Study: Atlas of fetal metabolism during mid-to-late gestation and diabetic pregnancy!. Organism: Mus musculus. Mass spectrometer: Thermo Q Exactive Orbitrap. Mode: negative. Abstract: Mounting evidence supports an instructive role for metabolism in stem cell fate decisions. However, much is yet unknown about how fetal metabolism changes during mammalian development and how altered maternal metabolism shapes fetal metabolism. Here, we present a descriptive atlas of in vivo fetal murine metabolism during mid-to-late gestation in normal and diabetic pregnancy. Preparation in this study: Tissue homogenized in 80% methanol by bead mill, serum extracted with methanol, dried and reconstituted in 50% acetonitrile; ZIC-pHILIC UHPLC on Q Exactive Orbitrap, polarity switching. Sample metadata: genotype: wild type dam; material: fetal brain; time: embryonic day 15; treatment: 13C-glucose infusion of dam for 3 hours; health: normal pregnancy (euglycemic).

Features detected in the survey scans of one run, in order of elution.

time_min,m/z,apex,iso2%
23.65,139.0057,3.0e4,-
23.71,336.8978,9.7e4,15
23.71,183.0269,7.6e4,-
23.71,79.9555,1.9e4,-
23.77,114.9349,4.9e4,-
23.77,518.8482,1.2e4,-
23.89,184.9311,3.1e4,-
23.89,94.9691,2.2e4,-
23.89,398.0201,1.8e4,-
23.89,166.0600,1.5e4,-
23.95,139.9368,3.6e4,-
23.95,94.9890,2.4e4,-
23.95,182.9441,2.2e4,-
23.95,167.0525,1.3e4,-
24.01,137.9392,2.2e5,-
24.01,124.0060,2.6e4,-
24.01,136.9471,2.0e4,-
24.08,335.9014,2.2e4,-
24.08,166.0292,2.0e4,-
24.14,182.9351,1.1e5,-
24.14,184.9669,5.3e4,-
24.14,94.9691,2.9e4,-
24.14,440.8713,2.6e4,-
24.14,379.9083,2.0e4,-
24.20,183.0288,1.2e5,-
24.20,185.0269,4.0e4,-
24.20,380.9048,3.7e4,-
24.20,166.1097,2.2e4,-
24.20,182.9789,2.0e4,-
24.26,167.0524,1.3e4,-
24.32,184.8948,3.1e4,-
24.38,184.9864,3.4e4,-
24.38,166.0755,2.1e4,-
24.44,241.9644,2.1e4,-
24.44,169.0859,1.5e4,-
24.56,182.9376,9.2e4,-
24.56,109.0029,1.6e4,-
24.56,228.1246,1.2e4,-
24.62,182.9256,1.3e4,-
24.68,302.9275,2.9e4,-
24.68,184.9855,2.8e4,-
24.74,94.9916,4.5e4,-
24.74,166.0602,1.6e4,-
24.80,182.8966,9.9e4,-
24.80,183.0263,4.7e4,-
24.80,424.9118,1.2e4,-
24.86,182.9356,1.1e5,-
24.86,182.9968,2.8e4,-
24.86,167.0526,1.8e4,-
24.93,182.9547,8.8e4,-
24.93,182.9278,2.1e4,-
24.93,381.9044,1.2e4,-
24.98,166.0458,1.6e4,-
25.04,182.9913,1.1e5,-
25.04,184.9887,3.8e4,-
25.10,165.9957,1.9e4,-
25.10,169.1220,1.2e4,-
25.17,182.9297,3.9e4,-
25.17,194.9051,1.7e4,-
25.29,182.8985,1.0e5,-
25.29,184.8936,3.3e4,-
25.29,165.9959,2.1e4,-
25.40,106.0397,1.3e5,-
25.40,166.0307,2.4e4,-
25.47,182.9359,1.2e5,-
25.47,185.0276,3.9e4,-
25.47,184.9326,3.8e4,-
25.53,184.9669,6.3e4,-
25.58,184.9863,3.8e4,-
25.58,166.0755,2.7e4,-
25.58,167.0525,1.7e4,-
25.65,183.0290,1.1e5,-
25.65,166.0291,2.5e4,-
25.76,194.9049,2.0e4,-
25.95,79.9556,2.4e4,-
26.07,167.0524,1.7e4,-
26.07,166.0603,1.6e4,-
26.18,166.0459,1.8e4,-
26.24,94.9916,3.3e4,-
26.30,182.8959,8.1e4,-
26.30,185.0256,3.3e4,-
26.30,166.1087,2.4e4,-
26.36,182.9309,3.7e4,-
26.36,166.0594,1.6e4,-
26.42,182.9383,9.0e4,-
26.42,184.9515,2.8e4,-
26.48,183.0303,7.8e4,-
26.54,166.0316,2.3e4,-
26.59,184.9684,2.0e4,-
26.65,182.9877,1.1e5,-
26.65,183.0282,9.1e4,-
26.65,182.9290,3.6e4,-
26.71,116.9271,7.7e4,-
26.77,79.9556,2.8e4,-
26.77,166.0317,2.2e4,-
26.77,167.0524,1.7e4,-
26.77,94.9699,1.3e4,-
26.83,182.9910,1.1e5,-
26.83,182.9381,9.0e4,-
26.89,182.9548,8.2e4,-
26.95,182.8986,8.2e4,-
26.95,184.9365,2.4e4,-
26.95,165.9977,1.9e4,-
27.01,184.9889,3.9e4,-
27.36,94.9916,2.0e4,-
27.60,167.0525,1.7e4,-
27.65,182.9351,1.1e5,-
27.65,184.9317,3.6e4,-
27.65,166.0291,2.8e4,-
27.83,184.9515,2.6e4,-
